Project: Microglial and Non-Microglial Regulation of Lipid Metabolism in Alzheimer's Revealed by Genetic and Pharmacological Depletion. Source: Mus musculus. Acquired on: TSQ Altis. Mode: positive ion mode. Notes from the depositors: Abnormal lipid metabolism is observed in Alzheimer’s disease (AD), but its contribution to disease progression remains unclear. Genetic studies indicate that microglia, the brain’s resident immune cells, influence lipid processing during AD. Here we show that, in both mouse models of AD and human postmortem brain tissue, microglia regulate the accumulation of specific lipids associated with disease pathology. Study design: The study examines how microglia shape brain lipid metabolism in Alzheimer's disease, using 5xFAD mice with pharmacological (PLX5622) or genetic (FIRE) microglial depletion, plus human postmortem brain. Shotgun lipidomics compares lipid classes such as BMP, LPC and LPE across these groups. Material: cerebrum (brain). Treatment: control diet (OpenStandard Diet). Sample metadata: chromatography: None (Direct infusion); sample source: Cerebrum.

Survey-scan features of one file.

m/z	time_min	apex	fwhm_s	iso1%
611.2	5.76	4.7e5	4	-
899.3	5.76	3.3e5	18	-
710.2	5.76	3.0e5	14	-
634.9	5.76	2.2e5	12	-
610.2	5.76	2.0e5	22	-
636.0	5.76	2.0e5	10	-
976.9	5.76	2.0e5	42	-
884.9	5.77	2.6e5	14	-
615.8	5.77	2.3e5	8	-
939.4	5.77	2.2e5	23	94
962.4	5.77	2.2e5	17	-
649.8	5.77	2.0e5	6	-
878.6	5.78	2.3e5	321	-
945.7	5.80	4.4e5	6	-
748.8	5.80	3.6e5	9	-
659.8	5.80	3.4e5	8	-
730.3	5.80	3.1e5	21	-
907.4	5.80	2.3e5	33	-
948.6	5.80	2.3e5	14	-
945.2	5.80	2.0e5	6	-
897.7	5.81	5.6e5	7	-
897.0	5.81	4.0e5	4	-
721.5	5.81	3.3e5	36	-
745.8	5.81	3.0e5	5	-
969.6	5.81	2.8e5	23	-
955.7	5.81	2.2e5	27	-
930.3	5.81	2.1e5	14	-
978.7	5.81	2.1e5	51	-
624.5	5.82	6.3e5	6	-
934.8	5.82	4.3e5	9	68
882.5	5.82	2.3e5	21	-
933.8	5.82	2.1e5	20	-
861.4	5.82	2.0e5	8	-
923.1	5.82	2.0e5	18	-
965.1	5.82	1.9e5	15	-
927.1	5.84	2.8e5	6	-
713.2	5.84	2.8e5	6	-
946.8	5.84	2.6e5	47	92
882.0	5.84	2.6e5	6	-
941.2	5.84	2.5e5	36	-
872.6	5.84	2.5e5	37	-
915.3	5.84	2.4e5	9	-
906.8	5.84	2.3e5	30	-
697.9	5.84	2.1e5	16	-
877.4	5.84	2.1e5	20	-
960.2	5.84	2.1e5	9	-
911.7	5.85	6.9e5	4	-
675.5	5.85	6.0e5	5	-
674.6	5.85	5.6e5	9	-
676.2	5.85	5.6e5	5	-
910.7	5.85	3.1e5	18	-
690.5	5.85	2.5e5	16	-
639.5	5.85	2.5e5	28	-
888.6	5.85	2.4e5	22	-
867.2	5.85	2.3e5	9	-
995.5	5.85	2.3e5	6	-
946.1	5.85	2.2e5	6	-
950.7	5.85	2.0e5	14	-
626.3	5.85	1.9e5	31	-
752.3	5.86	4.9e5	6	-
938.1	5.86	3.7e5	6	-
937.6	5.86	2.9e5	20	-
649.5	5.86	2.6e5	10	-
662.8	5.86	2.4e5	26	-
837.0	5.86	2.3e5	7	-
998.9	5.86	2.2e5	56	-
689.1	5.86	2.1e5	10	-
992.4	5.86	2.0e5	22	-
884.0	5.86	2.0e5	10	-
952.4	5.88	3.4e5	4	88
637.5	5.88	2.3e5	4	-
988.8	5.88	2.0e5	21	-
963.8	5.88	2.0e5	7	-
749.9	5.89	3.2e5	18	-
871.5	5.89	2.6e5	18	-
885.2	5.89	2.5e5	10	-
916.6	5.89	2.3e5	25	91
887.2	5.89	2.3e5	14	-
891.1	5.89	2.1e5	22	-
862.1	5.89	2.0e5	12	-
665.3	5.89	2.0e5	18	-
876.5	5.91	3.5e5	20	-
838.3	5.91	3.5e5	8	-
877.0	5.91	3.3e5	14	-
643.2	5.91	3.0e5	5	-
655.7	5.91	2.2e5	32	-
996.3	5.91	2.2e5	44	80
904.3	5.91	2.0e5	6	-
708.8	5.92	2.8e5	8	-
921.7	5.92	2.4e5	22	-
878.4	5.92	2.2e5	13	-
988.3	5.92	2.0e5	26	-
672.8	5.93	5.1e5	16	-
636.9	5.93	2.3e5	15	-
989.6	5.93	2.3e5	26	-
923.0	5.93	2.1e5	14	-
687.0	5.93	2.1e5	4	-
666.6	5.93	2.0e5	27	-
863.1	5.93	1.9e5	6	-
622.5	5.95	3.8e5	12	-
969.1	5.95	2.8e5	19	-
967.6	5.95	2.7e5	25	-
621.8	5.95	2.4e5	11	-
665.7	5.95	2.0e5	18	-
947.2	5.95	1.9e5	13	-
867.8	5.96	4.4e5	14	72
745.8	5.96	3.4e5	7	-
997.9	5.96	2.4e5	29	-
906.4	5.96	2.2e5	26	-
972.1	5.96	2.0e5	10	-
685.6	5.97	3.9e5	35	-
847.9	5.97	3.4e5	6	-
676.5	5.97	2.6e5	36	-
909.0	5.97	2.5e5	13	-
986.0	5.97	2.1e5	20	-
622.7	5.97	1.9e5	6	-
689.2	5.99	3.0e5	10	-
898.8	5.99	2.7e5	16	-
607.2	5.99	2.6e5	10	-
875.0	5.99	2.4e5	10	-
904.7	5.99	2.2e5	50	-
609.4	6.00	5.4e5	3	46
951.9	6.00	4.7e5	4	48
777.3	6.00	3.7e5	4	-
608.4	6.00	3.5e5	7	-
854.2	6.00	3.1e5	22	-
872.3	6.00	2.0e5	14	87
673.6	6.01	5.9e5	9	-
855.3	6.01	2.8e5	9	-
823.3	6.01	2.6e5	24	82
674.3	6.03	4.4e5	40	-
857.3	6.03	3.2e5	13	-
750.8	6.03	2.9e5	9	-
896.6	6.03	2.7e5	37	-
933.7	6.03	2.1e5	18	-
956.5	6.03	2.1e5	14	-
922.1	6.03	2.1e5	7	-
985.6	6.03	2.0e5	29	-
642.1	6.03	2.0e5	14	-
639.3	6.04	2.4e5	47	-
894.8	6.04	2.3e5	31	-
863.0	6.04	2.2e5	6	-
994.6	6.04	2.0e5	5	-
903.7	6.05	5.4e5	5	-
889.6	6.05	3.8e5	33	-
831.8	6.05	3.0e5	6	-
669.0	6.05	2.7e5	2	-
943.3	6.05	2.3e5	10	-
937.3	6.05	2.2e5	59	-
912.5	6.05	2.2e5	6	-
974.5	6.05	2.2e5	60	-
826.7	6.07	6.2e5	4	-
827.7	6.07	5.8e5	28	-
749.5	6.07	3.6e5	38	-
675.9	6.07	3.0e5	7	-
712.0	6.07	2.3e5	9	-
982.7	6.07	2.2e5	21	-
894.4	6.07	2.1e5	8	-
706.0	6.07	2.1e5	6	-
822.4	6.08	3.3e5	9	-
945.8	6.08	2.7e5	8	-
844.2	6.08	2.5e5	7	-
948.5	6.08	2.0e5	10	-
623.7	6.08	1.9e5	8	-
779.6	6.09	1.2e6	7	-
976.4	6.09	1.9e5	38	-
981.1	6.09	1.9e5	22	-
732.6	6.11	5.1e5	21	-
618.8	6.11	3.3e5	30	53
748.8	6.11	3.3e5	10	-
886.3	6.11	2.8e5	20	-
987.1	6.11	2.5e5	25	-
912.1	6.11	2.5e5	27	-
728.0	6.11	2.5e5	18	-
994.1	6.11	2.4e5	15	-
905.3	6.11	2.2e5	7	-
955.1	6.11	2.0e5	26	-
860.6	6.12	5.0e5	12	-
747.2	6.12	4.5e5	9	-
884.6	6.12	2.8e5	17	-
928.8	6.12	2.7e5	13	-
641.2	6.12	2.6e5	26	-
892.8	6.12	2.5e5	17	-
856.2	6.12	2.2e5	4	-
952.8	6.12	2.2e5	6	-
966.3	6.12	2.2e5	8	-
720.8	6.12	2.0e5	8	-
636.4	6.13	3.8e5	6	-
970.3	6.13	2.2e5	14	-
879.8	6.13	2.2e5	17	-
640.6	6.13	2.2e5	47	-
613.1	6.15	5.1e5	6	-
827.5	6.15	3.7e5	11	-
710.9	6.15	2.5e5	5	-
977.8	6.15	2.2e5	50	-
932.2	6.15	1.9e5	19	-
938.4	6.15	1.9e5	11	-
871.6	6.16	6.0e5	6	59
961.0	6.16	2.4e5	22	-
946.3	6.16	2.1e5	14	-
